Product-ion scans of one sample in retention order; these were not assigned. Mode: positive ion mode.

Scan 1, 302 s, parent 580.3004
pic 580.297 / 999
pic 562.289 / 151
pic 563.309 / 69
pic 544.287 / 66
pic 564.297 / 45
pic 545.220 / 41
pic 133.106 / 34
pic 173.127 / 33
pic 545.275 / 32
pic 201.170 / 31
pic 213.162 / 30
pic 563.266 / 30
pic 564.225 / 29
pic 544.098 / 28

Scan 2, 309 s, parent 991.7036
pic 506.328 / 999
pic 396.324 / 491
pic 507.333 / 385
pic 414.335 / 298
pic 397.328 / 141
pic 508.332 / 97
pic 415.341 / 68
pic 524.340 / 61
pic 379.302 / 60
pic 142.122 / 50

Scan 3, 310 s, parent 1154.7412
pic 506.329 / 999
pic 507.335 / 336
pic 524.340 / 103
pic 508.319 / 95
pic 525.351 / 50
pic 506.223 / 45
pic 542.349 / 42

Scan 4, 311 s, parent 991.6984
pic 506.329 / 999
pic 507.330 / 327
pic 396.326 / 193
pic 414.336 / 172
pic 508.320 / 81
pic 415.339 / 75
pic 397.327 / 56
pic 524.340 / 49
pic 414.294 / 44

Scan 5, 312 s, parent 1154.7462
pic 506.328 / 999
pic 507.332 / 342
pic 508.331 / 126
pic 524.343 / 106

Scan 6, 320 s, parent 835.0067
pic 506.328 / 999
pic 564.334 / 876
pic 546.325 / 426
pic 507.333 / 405
pic 528.310 / 340
pic 565.343 / 312
pic 508.329 / 150
pic 529.315 / 143
pic 547.331 / 122
pic 586.304 / 97
pic 566.333 / 84
pic 544.275 / 69
pic 524.340 / 61
pic 530.308 / 50

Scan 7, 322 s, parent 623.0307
pic 540.006 / 999
pic 623.031 / 850
pic 477.989 / 354
pic 558.017 / 327
pic 393.969 / 237
pic 475.993 / 206
pic 455.986 / 179
pic 413.977 / 148
pic 331.952 / 136
pic 415.967 / 122
pic 541.010 / 109
pic 351.959 / 101
pic 289.943 / 73
pic 457.979 / 73

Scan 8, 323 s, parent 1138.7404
pic 506.329 / 999
pic 507.335 / 415
pic 524.342 / 104
pic 564.336 / 79
pic 508.328 / 61

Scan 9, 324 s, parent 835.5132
pic 564.337 / 999
pic 506.334 / 844
pic 546.326 / 492
pic 565.339 / 455
pic 528.311 / 450
pic 507.328 / 265
pic 547.325 / 206
pic 529.309 / 184
pic 508.339 / 141
pic 586.322 / 125
pic 566.344 / 122
pic 506.205 / 82
pic 201.164 / 66
pic 546.245 / 65

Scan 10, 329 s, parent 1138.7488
pic 506.328 / 999
pic 507.332 / 299
pic 524.338 / 144
pic 508.330 / 91
pic 367.335 / 52
pic 525.339 / 41

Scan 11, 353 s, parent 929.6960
pic 496.338 / 999
pic 184.073 / 375
pic 497.342 / 256
pic 104.108 / 142
pic 478.329 / 72
pic 398.336 / 57
pic 498.342 / 50

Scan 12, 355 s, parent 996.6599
pic 496.339 / 999
pic 367.333 / 324
pic 497.343 / 275
pic 184.074 / 235
pic 385.345 / 163
pic 465.303 / 105
pic 104.108 / 89
pic 478.323 / 68
pic 498.342 / 50

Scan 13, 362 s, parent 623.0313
pic 540.006 / 999
pic 623.030 / 987
pic 477.989 / 370
pic 558.015 / 363
pic 393.971 / 266
pic 455.987 / 232
pic 475.991 / 180
pic 541.012 / 160
pic 413.973 / 156
pic 331.946 / 132
pic 415.969 / 119
pic 289.944 / 87
pic 351.960 / 77
pic 478.989 / 61

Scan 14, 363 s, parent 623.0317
pic 540.005 / 999
pic 623.033 / 882
pic 477.990 / 476
pic 558.015 / 343
pic 455.986 / 222
pic 475.992 / 211
pic 393.970 / 200
pic 415.974 / 150
pic 331.954 / 147
pic 413.974 / 131
pic 541.002 / 128
pic 351.958 / 110
pic 291.939 / 89
pic 373.967 / 71

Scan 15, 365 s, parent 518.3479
pic 184.075 / 999
pic 395.292 / 551
pic 465.299 / 435
pic 215.179 / 224
pic 396.296 / 178
pic 367.331 / 161
pic 109.101 / 161
pic 466.304 / 160
pic 161.131 / 137
pic 173.095 / 131
pic 368.338 / 129
pic 107.084 / 120
pic 135.117 / 117
pic 147.120 / 114

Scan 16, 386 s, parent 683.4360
pic 683.432 / 999
pic 487.267 / 18
pic 546.328 / 11
pic 341.301 / 8
pic 267.118 / 7
pic 623.030 / 7
pic 400.260 / 7
pic 248.198 / 6
pic 641.376 / 6
pic 597.324 / 6
pic 681.393 / 6
pic 185.071 / 6
pic 184.075 / 6
pic 319.962 / 5

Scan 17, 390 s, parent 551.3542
pic 551.354 / 999
pic 184.073 / 384
pic 104.107 / 59
pic 341.303 / 56
pic 461.262 / 42
pic 207.995 / 41
pic 461.233 / 31
pic 342.298 / 30
pic 125.003 / 28
pic 185.080 / 26
pic 462.259 / 23
pic 287.143 / 18
pic 120.969 / 17
pic 443.256 / 16

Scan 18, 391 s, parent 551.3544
pic 551.355 / 999
pic 184.072 / 467
pic 104.107 / 92
pic 461.257 / 81
pic 341.305 / 55
pic 185.077 / 49
pic 462.264 / 36
pic 125.001 / 34
pic 127.037 / 33
pic 120.967 / 28
pic 166.067 / 26
pic 224.089 / 23
pic 342.298 / 21

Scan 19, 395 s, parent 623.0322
pic 540.007 / 999
pic 623.033 / 978
pic 477.990 / 458
pic 558.016 / 332
pic 393.970 / 255
pic 331.952 / 220
pic 351.960 / 185
pic 413.979 / 183
pic 415.975 / 182
pic 455.991 / 181
pic 475.999 / 160
pic 541.011 / 102
pic 239.014 / 94
pic 289.942 / 84

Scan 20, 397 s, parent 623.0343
pic 540.005 / 999
pic 623.031 / 894
pic 558.016 / 397
pic 477.989 / 394
pic 393.970 / 244
pic 475.997 / 236
pic 455.991 / 217
pic 283.017 / 214
pic 341.301 / 178
pic 265.005 / 138
pic 415.972 / 135
pic 331.955 / 128
pic 413.971 / 123
pic 541.010 / 118

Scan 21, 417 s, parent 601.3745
pic 425.336 / 999
pic 427.352 / 319
pic 426.316 / 254
pic 426.346 / 221
pic 601.371 / 190
pic 199.023 / 157
pic 217.007 / 117
pic 217.037 / 109
pic 164.918 / 90
pic 341.309 / 73
pic 428.369 / 72
pic 141.021 / 64
pic 285.243 / 57
pic 184.075 / 56

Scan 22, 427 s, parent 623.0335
pic 540.005 / 999
pic 623.031 / 877
pic 477.989 / 412
pic 558.018 / 381
pic 184.074 / 253
pic 475.991 / 238
pic 455.985 / 212
pic 393.972 / 194
pic 413.979 / 178
pic 415.971 / 122
pic 331.959 / 112
pic 540.996 / 104
pic 457.977 / 91
pic 289.946 / 82

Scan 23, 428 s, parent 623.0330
pic 540.008 / 999
pic 623.030 / 918
pic 558.016 / 368
pic 477.984 / 305
pic 475.991 / 265
pic 415.973 / 186
pic 455.988 / 185
pic 393.967 / 180
pic 184.076 / 173
pic 541.017 / 151
pic 413.976 / 123
pic 331.956 / 109
pic 351.954 / 101
pic 287.946 / 79

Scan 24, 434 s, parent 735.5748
pic 379.280 / 999
pic 184.075 / 359
pic 380.283 / 286
pic 381.283 / 61

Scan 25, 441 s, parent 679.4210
pic 679.419 / 999
pic 184.075 / 108
pic 325.208 / 81
pic 324.163 / 60
pic 280.140 / 51
pic 310.145 / 49
pic 327.216 / 49
pic 150.006 / 48
pic 135.007 / 47
pic 296.247 / 44
pic 148.083 / 44
pic 147.070 / 43
pic 677.508 / 41
pic 219.186 / 40

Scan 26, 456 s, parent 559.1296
pic 559.130 / 999
pic 225.044 / 113
pic 301.057 / 111
pic 357.065 / 91
pic 223.064 / 91
pic 226.046 / 59
pic 227.037 / 59
pic 285.010 / 52
pic 300.058 / 49
pic 287.009 / 47
pic 299.062 / 45
pic 356.070 / 43
pic 358.076 / 41
pic 224.063 / 37

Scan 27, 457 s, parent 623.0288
pic 623.030 / 999
pic 540.002 / 939
pic 477.992 / 351
pic 393.970 / 305
pic 184.075 / 292
pic 558.006 / 281
pic 475.982 / 182
pic 413.975 / 156
pic 455.978 / 138
pic 415.956 / 133
pic 541.012 / 106
pic 331.951 / 103
pic 285.949 / 84
pic 478.984 / 71

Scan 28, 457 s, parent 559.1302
pic 559.129 / 999
pic 225.048 / 138
pic 357.072 / 125
pic 301.057 / 120
pic 227.039 / 105
pic 224.067 / 91
pic 299.061 / 76
pic 223.067 / 76
pic 300.061 / 62
pic 287.008 / 55
pic 358.067 / 53
pic 302.048 / 50
pic 303.026 / 48
pic 226.050 / 47

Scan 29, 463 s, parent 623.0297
pic 540.002 / 999
pic 623.031 / 818
pic 477.991 / 600
pic 558.016 / 324
pic 475.990 / 314
pic 455.988 / 290
pic 393.971 / 209
pic 184.072 / 207
pic 413.975 / 177
pic 415.970 / 160
pic 351.958 / 145
pic 541.019 / 145
pic 331.935 / 143
pic 290.929 / 117

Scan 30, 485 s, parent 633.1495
pic 633.150 / 999
pic 357.062 / 41
pic 301.062 / 35
pic 225.049 / 29
pic 300.065 / 23
pic 287.003 / 21
pic 356.070 / 21
pic 355.064 / 20
pic 223.059 / 18
pic 299.059 / 18
pic 285.013 / 16
pic 361.027 / 16
pic 286.012 / 16
pic 224.068 / 15

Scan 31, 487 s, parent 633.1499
pic 633.150 / 999
pic 357.068 / 49
pic 225.038 / 40
pic 301.054 / 33
pic 355.072 / 30
pic 300.064 / 27
pic 373.091 / 25
pic 358.067 / 23
pic 226.042 / 23
pic 224.063 / 22
pic 299.058 / 22
pic 223.058 / 21
pic 286.996 / 19
pic 357.038 / 18

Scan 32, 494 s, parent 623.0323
pic 623.034 / 999
pic 540.004 / 861
pic 477.986 / 442
pic 558.019 / 303
pic 393.971 / 299
pic 415.965 / 241
pic 475.998 / 240
pic 539.951 / 228
pic 331.953 / 188
pic 455.981 / 185
pic 413.982 / 164
pic 353.956 / 131
pic 541.012 / 127
pic 351.958 / 107

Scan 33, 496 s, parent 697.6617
pic 360.322 / 999
pic 184.074 / 372
pic 361.325 / 274
pic 514.459 / 138
pic 638.405 / 107
pic 360.240 / 82
pic 176.137 / 56
pic 638.477 / 55
pic 146.981 / 52
pic 217.086 / 51
pic 217.192 / 50
pic 515.468 / 49
pic 449.241 / 49
pic 262.260 / 48

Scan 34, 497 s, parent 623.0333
pic 623.031 / 999
pic 540.003 / 754
pic 393.966 / 389
pic 558.005 / 376
pic 477.990 / 308
pic 475.999 / 208
pic 415.972 / 154
pic 455.983 / 153
pic 331.950 / 149
pic 413.971 / 139
pic 351.959 / 93
pic 457.983 / 93
pic 290.917 / 85
pic 289.929 / 82

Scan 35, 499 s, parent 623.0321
pic 540.003 / 999
pic 623.031 / 848
pic 477.997 / 351
pic 558.011 / 337
pic 393.977 / 241
pic 455.975 / 234
pic 539.926 / 214
pic 541.017 / 204
pic 475.991 / 198
pic 415.973 / 161
pic 351.959 / 160
pic 413.974 / 159
pic 331.953 / 145
pic 289.945 / 116

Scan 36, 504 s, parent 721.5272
pic 184.072 / 999
pic 721.526 / 778
pic 577.473 / 101
pic 586.306 / 93
pic 264.266 / 84
pic 184.889 / 71
pic 393.267 / 63
pic 587.283 / 54
pic 719.556 / 46
pic 198.981 / 45
pic 540.474 / 45
pic 718.522 / 45
pic 538.530 / 44
pic 226.952 / 43

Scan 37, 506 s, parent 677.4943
pic 677.497 / 999
pic 184.075 / 613
pic 200.952 / 111
pic 135.003 / 77
pic 185.081 / 47
pic 336.903 / 45
pic 675.441 / 36
pic 287.158 / 32
pic 247.147 / 30
pic 147.121 / 28
pic 198.081 / 28
pic 349.062 / 28
pic 127.035 / 28
pic 290.092 / 28

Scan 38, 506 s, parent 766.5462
pic 184.073 / 999
pic 766.552 / 445
pic 441.299 / 124
pic 164.012 / 95
pic 185.077 / 93
pic 121.101 / 81
pic 357.255 / 75
pic 226.946 / 68
pic 186.078 / 67
pic 625.522 / 67
pic 341.270 / 63
pic 603.526 / 63
pic 120.972 / 61
pic 627.514 / 59

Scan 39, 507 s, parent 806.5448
pic 184.073 / 999
pic 146.983 / 149
pic 738.551 / 145
pic 625.515 / 64
pic 749.517 / 60
pic 185.074 / 53
pic 739.559 / 50
pic 806.541 / 48

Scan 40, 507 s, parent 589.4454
pic 589.444 / 999
pic 586.309 / 370
pic 587.318 / 237
pic 184.882 / 170
pic 282.272 / 75
pic 104.114 / 58
pic 587.261 / 56
pic 171.048 / 55
pic 587.565 / 54
pic 388.071 / 52
pic 434.257 / 51
pic 252.868 / 50
pic 160.072 / 45
pic 575.313 / 45

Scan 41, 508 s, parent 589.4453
pic 589.445 / 999
pic 586.311 / 248
pic 587.316 / 166
pic 184.890 / 86
pic 587.270 / 59
pic 127.037 / 53
pic 216.915 / 43
pic 463.295 / 41
pic 587.533 / 39
pic 158.971 / 37
pic 570.593 / 35
pic 144.095 / 34
pic 218.079 / 34
pic 352.827 / 31

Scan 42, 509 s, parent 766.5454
pic 184.074 / 999
pic 766.543 / 276
pic 164.010 / 239
pic 186.082 / 213
pic 226.948 / 190
pic 441.297 / 190
pic 627.534 / 133
pic 185.076 / 133
pic 442.289 / 122
pic 252.874 / 89
pic 723.475 / 81
pic 135.006 / 80
pic 217.082 / 74
pic 628.533 / 70

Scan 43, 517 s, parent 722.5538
pic 722.552 / 999
pic 184.075 / 142
pic 587.325 / 25
pic 586.294 / 21
pic 226.954 / 17
pic 216.926 / 14
pic 244.969 / 14
pic 560.496 / 13
pic 720.601 / 12
pic 185.071 / 12
pic 587.282 / 12
pic 542.412 / 11
pic 200.953 / 11
pic 542.489 / 11

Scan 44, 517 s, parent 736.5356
pic 560.501 / 999
pic 184.074 / 590
pic 561.512 / 461
pic 736.540 / 213
pic 226.949 / 113
pic 562.507 / 88
pic 560.372 / 70
pic 185.083 / 61
pic 562.457 / 58
pic 200.945 / 52
pic 733.521 / 44
pic 216.925 / 41
pic 134.921 / 40
pic 298.262 / 40

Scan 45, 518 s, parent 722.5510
pic 722.553 / 999
pic 184.075 / 228
pic 586.325 / 88
pic 146.986 / 27
pic 158.968 / 26
pic 719.477 / 21
pic 542.482 / 19
pic 185.072 / 19
pic 216.933 / 19
pic 184.892 / 18
pic 252.871 / 18
pic 226.952 / 17
pic 588.302 / 17
pic 311.218 / 16

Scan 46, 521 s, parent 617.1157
pic 617.121 / 999
pic 331.159 / 114
pic 184.889 / 94
pic 173.121 / 85
pic 346.783 / 78
pic 191.148 / 68
pic 148.918 / 68
pic 299.059 / 66
pic 225.031 / 63
pic 301.062 / 61
pic 225.065 / 56
pic 162.967 / 55
pic 181.068 / 53
pic 140.066 / 52

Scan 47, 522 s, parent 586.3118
pic 586.315 / 999
pic 190.924 / 88
pic 252.890 / 72
pic 184.899 / 68
pic 158.964 / 67
pic 271.243 / 61
pic 584.403 / 56
pic 329.208 / 53
pic 584.298 / 51
pic 305.130 / 51
pic 468.803 / 50

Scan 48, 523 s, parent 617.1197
pic 617.120 / 999
pic 224.066 / 134
pic 225.044 / 107
pic 333.170 / 89
pic 299.024 / 75
pic 218.919 / 72
pic 226.038 / 65
pic 615.592 / 57
pic 258.993 / 44
pic 284.810 / 44
pic 539.995 / 43
pic 204.116 / 42
pic 269.990 / 42
pic 351.961 / 42

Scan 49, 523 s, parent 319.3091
pic 319.307 / 999
pic 184.892 / 102
pic 184.875 / 101
pic 109.076 / 69
pic 291.282 / 58
pic 185.905 / 51
pic 221.184 / 51
pic 317.113 / 49

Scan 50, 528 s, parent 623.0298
pic 540.004 / 999
pic 623.029 / 960
pic 558.017 / 506
pic 477.983 / 308
pic 455.979 / 292
pic 475.992 / 268
pic 541.016 / 195
pic 353.953 / 194
pic 393.983 / 155
pic 413.976 / 155
pic 226.949 / 151
pic 331.949 / 147
pic 457.981 / 130
pic 393.954 / 125

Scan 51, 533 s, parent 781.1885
pic 781.189 / 999
pic 184.073 / 28
pic 357.068 / 28
pic 356.068 / 22
pic 355.062 / 21
pic 146.983 / 18
pic 359.028 / 16
pic 299.059 / 16
pic 300.062 / 15
pic 223.062 / 14
pic 301.062 / 14
pic 372.098 / 11
pic 361.023 / 10
pic 167.055 / 9

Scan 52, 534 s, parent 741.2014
pic 299.059 / 999
pic 359.027 / 584
pic 167.056 / 522
pic 264.270 / 462
pic 239.095 / 415
pic 300.066 / 229
pic 225.045 / 210
pic 344.979 / 186
pic 415.032 / 177
pic 360.026 / 173
pic 281.050 / 145
pic 361.028 / 144
pic 149.041 / 140
pic 285.006 / 135

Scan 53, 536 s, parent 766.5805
pic 766.580 / 999
pic 226.951 / 407
pic 628.545 / 104
pic 158.965 / 97
pic 184.074 / 87
pic 627.521 / 86
pic 299.062 / 74
pic 190.915 / 71
pic 267.266 / 70
pic 184.887 / 66
pic 200.958 / 58
pic 284.824 / 56
pic 134.988 / 48
pic 316.143 / 48

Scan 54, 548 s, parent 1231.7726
pic 1157.692 / 999
pic 1231.781 / 706
pic 1158.707 / 666
pic 1159.692 / 295
pic 1118.638 / 210
pic 1119.632 / 205
pic 1198.758 / 202
pic 1175.698 / 192
pic 1120.614 / 190
pic 1214.781 / 172
pic 1156.664 / 170
pic 1176.704 / 170
pic 1174.698 / 138
pic 1158.506 / 132

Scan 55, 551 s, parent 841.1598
pic 841.154 / 999
pic 226.954 / 161
pic 837.575 / 60
pic 838.619 / 49
pic 226.927 / 48
pic 294.932 / 44
pic 563.343 / 42
pic 838.412 / 42
pic 109.103 / 42
pic 280.827 / 39
pic 293.186 / 39
pic 357.070 / 38

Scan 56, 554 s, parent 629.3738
pic 629.368 / 999
pic 317.172 / 252
pic 158.969 / 57
pic 226.944 / 55
pic 318.170 / 46
pic 627.443 / 41
pic 319.181 / 37
pic 319.223 / 36
pic 288.260 / 34
pic 313.267 / 33
pic 389.233 / 28
pic 315.148 / 26

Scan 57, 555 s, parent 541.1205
pic 541.117 / 999
pic 200.956 / 45
pic 299.061 / 42
pic 301.052 / 33
pic 167.053 / 23
pic 300.058 / 20
pic 256.249 / 19
pic 240.092 / 14
pic 168.062 / 14
pic 170.056 / 13
pic 149.121 / 13
pic 297.825 / 13

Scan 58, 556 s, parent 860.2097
pic 857.207 / 999
pic 858.209 / 715
pic 856.210 / 391
pic 860.207 / 208
pic 226.949 / 46
pic 857.042 / 43

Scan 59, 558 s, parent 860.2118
pic 857.202 / 999
pic 858.213 / 751
pic 856.198 / 364
pic 860.211 / 161
pic 857.120 / 161
pic 226.950 / 135
pic 586.314 / 87
pic 158.968 / 79
pic 216.919 / 78
pic 294.940 / 70
pic 858.042 / 47
pic 857.012 / 47

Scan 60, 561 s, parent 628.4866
pic 560.501 / 999
pic 317.175 / 473
pic 561.493 / 381
pic 560.396 / 149
pic 562.509 / 126
pic 218.922 / 98
pic 226.946 / 94
pic 319.182 / 74
pic 318.163 / 65
pic 158.963 / 61
pic 284.927 / 61
pic 561.364 / 59
pic 159.970 / 54
pic 200.949 / 52

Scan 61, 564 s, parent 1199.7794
pic 1199.774 / 999
pic 1197.774 / 41
pic 786.342 / 23
pic 1197.635 / 15
pic 675.357 / 13
pic 729.266 / 12
pic 415.192 / 12
pic 429.082 / 10
pic 564.225 / 9
pic 731.435 / 9
pic 921.558 / 9

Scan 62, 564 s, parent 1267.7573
pic 1199.774 / 999
pic 1200.793 / 576
pic 1201.789 / 390
pic 1200.639 / 109
pic 1202.730 / 84
pic 1201.648 / 82
pic 1200.508 / 75
pic 1202.804 / 72
pic 1199.563 / 69
pic 1267.751 / 61

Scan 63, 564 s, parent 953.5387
pic 563.222 / 999
pic 619.284 / 598
pic 564.225 / 374
pic 620.292 / 372
pic 675.356 / 313
pic 731.414 / 312
pic 731.393 / 308
pic 163.113 / 279
pic 415.168 / 222
pic 149.055 / 201
pic 676.346 / 156
pic 732.417 / 152
pic 675.306 / 139
pic 675.241 / 103

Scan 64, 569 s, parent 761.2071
pic 299.060 / 999
pic 355.069 / 993
pic 223.063 / 824
pic 225.043 / 489
pic 184.073 / 479
pic 226.954 / 389
pic 371.102 / 348
pic 285.009 / 288
pic 300.063 / 286
pic 359.027 / 271
pic 356.048 / 263
pic 356.069 / 260
pic 373.079 / 254
pic 301.062 / 180

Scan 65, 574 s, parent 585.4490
pic 585.448 / 999
pic 158.964 / 131
pic 529.383 / 75
pic 226.941 / 66
pic 162.964 / 55
pic 184.894 / 52
pic 176.071 / 50
pic 216.901 / 49
pic 244.971 / 47
pic 216.919 / 46
pic 120.989 / 45
pic 158.942 / 43
pic 177.020 / 41
pic 265.260 / 36

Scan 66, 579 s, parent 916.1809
pic 916.185 / 999
pic 226.949 / 419
pic 200.950 / 106
pic 846.496 / 94
pic 420.991 / 80
pic 846.668 / 79
pic 301.057 / 78
pic 216.922 / 75
pic 115.097 / 74
pic 404.920 / 74
pic 294.937 / 71
pic 779.615 / 71
pic 300.902 / 70
pic 336.992 / 66

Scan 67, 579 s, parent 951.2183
pic 541.122 / 999
pic 433.077 / 410
pic 542.119 / 391
pic 226.952 / 290
pic 543.128 / 281
pic 615.145 / 276
pic 467.093 / 231
pic 616.145 / 176
pic 336.934 / 168
pic 507.096 / 165
pic 468.104 / 143
pic 544.128 / 101
pic 359.048 / 100
pic 434.074 / 97

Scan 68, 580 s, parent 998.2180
pic 541.117 / 999
pic 929.227 / 558
pic 226.950 / 401
pic 930.231 / 359
pic 542.115 / 346
pic 433.081 / 338
pic 932.221 / 322
pic 468.104 / 283
pic 931.238 / 267
pic 543.116 / 246
pic 434.078 / 232
pic 507.092 / 209
pic 616.148 / 203
pic 467.101 / 179

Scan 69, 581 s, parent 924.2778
pic 355.068 / 999
pic 299.064 / 652
pic 359.026 / 583
pic 226.956 / 467
pic 223.066 / 374
pic 371.100 / 358
pic 429.084 / 341
pic 356.070 / 318
pic 167.058 / 285
pic 373.101 / 245
pic 216.925 / 233
pic 372.103 / 224
pic 285.015 / 200
pic 239.092 / 170

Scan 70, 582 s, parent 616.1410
pic 616.143 / 999
pic 357.068 / 197
pic 240.096 / 147
pic 358.066 / 144
pic 167.057 / 139
pic 241.094 / 128
pic 287.005 / 121
pic 239.097 / 109
pic 356.069 / 104
pic 302.061 / 97
pic 301.062 / 92
pic 355.072 / 89
pic 285.013 / 76
pic 300.057 / 76

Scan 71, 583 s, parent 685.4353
pic 685.435 / 999

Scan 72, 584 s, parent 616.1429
pic 616.139 / 999
pic 357.071 / 371
pic 167.055 / 300
pic 239.092 / 231
pic 356.077 / 201
pic 287.009 / 174
pic 358.070 / 172
pic 240.095 / 162
pic 301.059 / 161
pic 242.095 / 159
pic 216.923 / 139
pic 241.093 / 129
pic 359.061 / 129
pic 288.021 / 120

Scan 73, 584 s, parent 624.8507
pic 622.033 / 999
pic 226.951 / 261
pic 623.030 / 232
pic 216.925 / 173
pic 540.018 / 170
pic 558.012 / 115
pic 539.976 / 111
pic 158.961 / 101
pic 218.920 / 92
pic 475.995 / 85
pic 393.969 / 73
pic 331.956 / 65
pic 455.991 / 65
pic 289.946 / 64

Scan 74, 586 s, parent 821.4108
pic 685.437 / 999
pic 686.442 / 439
pic 687.442 / 107

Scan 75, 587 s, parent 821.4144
pic 685.437 / 999
pic 686.439 / 414
pic 687.442 / 113

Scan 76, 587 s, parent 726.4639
pic 685.436 / 999
pic 686.439 / 446
pic 687.443 / 106

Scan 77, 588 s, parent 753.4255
pic 685.436 / 999
pic 686.443 / 636
pic 687.444 / 108
pic 685.267 / 47

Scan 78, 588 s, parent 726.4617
pic 685.434 / 999
pic 686.437 / 452
pic 687.439 / 102

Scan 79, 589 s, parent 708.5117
pic 495.260 / 999
pic 551.326 / 719
pic 663.449 / 543
pic 607.391 / 479
pic 496.270 / 342
pic 552.319 / 237
pic 608.390 / 235
pic 495.210 / 222
pic 439.205 / 186
pic 200.951 / 154
pic 664.451 / 141
pic 607.321 / 99
pic 665.436 / 82
pic 552.271 / 81

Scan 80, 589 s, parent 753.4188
pic 685.433 / 999
pic 686.436 / 476
pic 687.446 / 120
pic 615.494 / 67
pic 226.951 / 44
pic 726.451 / 40

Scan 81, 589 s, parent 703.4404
pic 226.950 / 999
pic 158.967 / 333
pic 362.929 / 169
pic 700.590 / 154
pic 294.934 / 146
pic 700.525 / 129
pic 495.264 / 117
pic 699.573 / 73
pic 701.516 / 73
pic 270.977 / 69
pic 551.319 / 68
pic 701.400 / 68
pic 701.588 / 62
pic 495.163 / 59

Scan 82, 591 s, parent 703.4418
pic 226.949 / 999
pic 158.966 / 276
pic 700.592 / 156
pic 362.926 / 90
pic 294.936 / 58
pic 430.894 / 55
pic 298.013 / 52
pic 159.974 / 48
pic 495.259 / 46
pic 701.579 / 45
pic 551.334 / 43

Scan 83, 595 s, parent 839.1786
pic 226.951 / 999
pic 839.175 / 475
pic 362.923 / 240
pic 158.966 / 117
pic 430.903 / 116
pic 355.071 / 104
pic 294.942 / 98
pic 173.080 / 63
pic 223.057 / 63
pic 299.069 / 54
pic 835.653 / 53
pic 357.070 / 52
pic 158.947 / 51
pic 430.846 / 46

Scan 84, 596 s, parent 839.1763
pic 226.953 / 999
pic 839.175 / 580
pic 158.963 / 260
pic 362.929 / 145
pic 430.918 / 123
pic 355.066 / 110
pic 357.076 / 85
pic 294.922 / 84
pic 216.910 / 81
pic 223.070 / 80
pic 227.951 / 69
pic 172.981 / 69
pic 299.050 / 68
pic 373.068 / 62

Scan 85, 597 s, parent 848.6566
pic 848.657 / 999
pic 226.952 / 222
pic 158.968 / 101
pic 216.924 / 84
pic 200.933 / 82
pic 586.308 / 65
pic 845.164 / 56
pic 846.635 / 48
pic 782.476 / 47
pic 294.963 / 39
pic 408.976 / 36
pic 532.847 / 36

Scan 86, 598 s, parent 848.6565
pic 848.660 / 999
pic 226.950 / 72
pic 216.926 / 62
pic 336.930 / 37
pic 186.147 / 28
pic 782.547 / 27
pic 243.943 / 24
pic 281.005 / 21
pic 314.997 / 21
pic 429.053 / 20
pic 376.888 / 20
pic 723.483 / 20
pic 430.106 / 19
pic 484.312 / 19

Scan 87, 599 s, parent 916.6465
pic 848.663 / 999
pic 849.666 / 487
pic 226.953 / 218
pic 850.638 / 153
pic 848.548 / 102
pic 200.943 / 70
pic 849.529 / 62
pic 158.969 / 58
pic 851.656 / 57
pic 849.459 / 56
pic 257.137 / 55
pic 216.919 / 53
pic 244.972 / 45

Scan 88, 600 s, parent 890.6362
pic 822.643 / 999
pic 823.645 / 557
pic 824.642 / 144
pic 226.949 / 111
pic 158.966 / 108
pic 823.484 / 73
pic 823.539 / 70
pic 216.923 / 47
pic 825.637 / 45
pic 822.455 / 42

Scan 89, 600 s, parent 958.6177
pic 822.642 / 999
pic 823.651 / 557
pic 226.949 / 243
pic 822.536 / 198
pic 158.966 / 126
pic 824.651 / 101
pic 299.179 / 83
pic 216.913 / 49
pic 823.504 / 43

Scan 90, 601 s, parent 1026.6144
pic 822.624 / 999
pic 823.638 / 456
pic 226.948 / 356
pic 822.550 / 227
pic 824.659 / 173
pic 845.632 / 121
pic 365.127 / 119
pic 844.591 / 119
pic 158.957 / 84
pic 845.568 / 75
pic 825.649 / 70
pic 685.310 / 68
pic 824.488 / 66
pic 824.531 / 61

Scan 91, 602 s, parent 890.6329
pic 822.645 / 999
pic 823.655 / 527
pic 824.644 / 162
pic 822.522 / 121
pic 226.952 / 92
pic 823.524 / 71
pic 825.651 / 67
pic 824.527 / 51
pic 822.464 / 47
pic 685.434 / 45
pic 158.967 / 44

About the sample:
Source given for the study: animalia
MS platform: maXis
Preparation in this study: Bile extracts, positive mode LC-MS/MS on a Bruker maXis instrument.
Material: bile
Method: positive mode LC-MS/MS, maXis
Study: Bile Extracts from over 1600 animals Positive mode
